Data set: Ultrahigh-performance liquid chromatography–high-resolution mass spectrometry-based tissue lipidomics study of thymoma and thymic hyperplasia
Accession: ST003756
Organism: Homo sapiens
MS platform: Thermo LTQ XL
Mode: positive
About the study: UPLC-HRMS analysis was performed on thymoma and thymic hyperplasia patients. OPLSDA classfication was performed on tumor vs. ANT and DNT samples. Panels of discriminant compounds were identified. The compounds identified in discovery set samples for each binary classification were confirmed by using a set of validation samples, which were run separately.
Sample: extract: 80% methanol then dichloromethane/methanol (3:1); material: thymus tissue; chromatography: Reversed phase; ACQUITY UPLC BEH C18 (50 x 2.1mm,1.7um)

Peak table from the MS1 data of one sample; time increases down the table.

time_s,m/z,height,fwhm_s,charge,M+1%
402,759.678,3.8e3,11,-,-
402,181.102,3.5e3,38,-,-
402,758.865,3.1e3,6,-,-
402,129.102,3.0e3,15,-,-
402,198.081,2.9e3,10,-,-
402,380.316,2.9e3,12,-,-
402,792.639,2.8e3,8,-,-
403,758.653,1.0e4,16,-,-
403,759.621,8.3e3,12,-,-
403,758.431,5.4e3,11,3,91
403,557.501,5.1e3,10,-,-
403,796.523,4.9e3,12,1,52
403,273.494,4.8e3,34,-,-
403,914.529,4.7e3,14,-,-
403,758.792,4.2e3,6,-,-
403,428.391,4.0e3,20,-,-
403,942.523,3.7e3,17,-,-
403,209.097,3.5e3,21,-,-
403,758.279,3.3e3,9,2,119
403,178.159,3.2e3,21,-,-
403,229.199,3.2e3,59,-,-
403,676.679,2.8e3,22,-,-
404,117.138,3.2e3,14,-,-
405,198.165,1.1e4,12,-,-
405,200.035,8.2e3,7,-,-
405,758.705,6.2e3,11,-,-
405,429.557,5.4e3,21,-,-
405,785.621,4.1e3,11,-,-
407,385.339,4.9e3,54,-,-
407,283.283,2.8e3,29,-,-
408,784.619,9.4e3,16,-,-
408,144.102,8.3e3,16,-,-
408,174.128,5.9e3,27,-,-
408,429.386,4.6e3,18,-,-
408,784.539,4.6e3,11,-,-
408,384.325,4.5e3,12,-,-
408,785.558,3.8e3,15,-,-
408,784.527,3.7e3,18,-,-
408,523.599,3.0e3,14,-,-
408,385.361,3.0e3,20,-,-
409,784.554,8.5e3,9,1,60
409,100.112,5.2e3,32,-,-
409,190.106,2.9e3,13,-,-
410,197.128,3.0e3,9,-,-
411,522.596,6.7e3,14,-,-
411,338.336,5.5e3,7,-,-
411,429.552,4.1e3,5,-,-
411,445.400,4.0e3,23,-,-
411,146.081,3.7e3,9,-,-
411,793.591,3.7e3,8,-,-
411,239.147,3.4e3,8,-,-
412,212.150,3.9e3,14,-,-
412,128.070,3.8e3,15,-,-
414,632.524,1.2e4,10,1,46
414,200.038,6.5e3,9,-,-
414,117.102,4.1e3,68,-,-
414,430.385,4.0e3,11,-,-
414,759.639,3.3e3,4,-,-
415,818.604,5.5e3,12,1,52
415,660.554,3.8e3,9,1,46
415,334.112,2.9e3,56,-,-
416,338.331,9.1e3,15,-,-
416,471.415,4.2e3,11,-,-
416,758.668,3.7e3,13,-,-
416,111.055,3.0e3,31,-,-
417,904.589,1.5e4,10,1,58
417,759.551,6.4e3,18,-,-
418,612.591,3.4e3,10,-,-
418,690.543,3.3e3,16,1,71
418,272.938,3.1e3,10,-,-
419,578.561,3.7e3,10,-,-
419,599.489,3.0e3,5,-,-
419,158.118,2.9e3,13,-,-
420,384.365,5.7e3,12,-,-
420,583.516,5.2e3,12,1,58
421,524.502,7.8e3,11,-,-
421,142.026,6.3e3,8,-,-
421,151.061,3.6e3,90,-,-
422,1157.013,7.3e3,12,1,71
422,758.641,6.6e3,7,-,-
422,200.038,6.2e3,8,-,-
422,102.132,3.7e3,9,-,-
422,360.362,3.6e3,59,-,-
423,1055.098,3.1e3,7,-,-
423,831.899,3.1e3,10,-,-
423,146.117,2.8e3,107,-,-
424,429.543,4.5e3,10,-,-
424,718.592,3.5e3,14,-,-
424,1056.096,3.3e3,9,-,-
425,384.335,1.0e4,23,-,-
425,884.842,4.0e3,10,1,71
425,119.089,3.8e3,17,-,-
425,113.071,2.9e3,57,-,-
426,720.553,2.2e4,11,1,34
426,384.337,1.4e4,16,-,-
426,429.396,1.0e4,19,1,28
426,494.554,8.2e3,9,-,-
426,200.033,6.9e3,7,-,-
426,131.118,3.9e3,57,-,-
427,774.541,1.3e4,14,-,-
